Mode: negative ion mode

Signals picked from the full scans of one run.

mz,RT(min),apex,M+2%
303.788,18.11,4.1e1,-
361.719,18.11,3.9e1,-
448.679,18.11,3.1e1,-
302.786,18.15,5.8e1,-
305.787,18.15,5.4e1,-
310.788,18.15,4.4e1,-
358.731,18.15,3.2e1,-
357.714,18.15,2.9e1,-
217.830,18.15,2.7e1,-
156.897,18.16,7.4e1,-
146.899,18.16,5.0e1,-
218.830,18.16,2.8e1,-
190.932,18.16,2.7e1,-
306.788,18.18,6.4e1,-
307.790,18.21,6.2e1,-
143.900,18.21,3.0e1,-
215.826,18.21,2.6e1,-
159.895,18.23,7.6e1,-
158.894,18.23,5.9e1,-
140.901,18.25,3.2e1,-
360.720,18.28,3.1e1,-
306.791,18.37,5.4e1,-
156.895,18.38,5.0e1,-
250.943,18.45,3.8e1,-
310.787,18.49,2.6e1,-
305.785,18.54,3.7e1,-
248.941,18.55,4.6e1,-
158.894,18.67,4.7e1,-
161.893,18.69,5.0e1,-
250.943,18.69,3.9e1,-
247.943,18.71,2.8e1,-
303.789,18.74,2.8e1,-
302.788,18.88,3.5e1,-
305.790,18.91,3.7e1,-
308.785,19.05,3.0e1,-
306.791,19.11,2.9e1,-
302.790,19.20,4.1e1,-
158.891,19.44,3.5e1,-
304.788,19.44,3.2e1,-
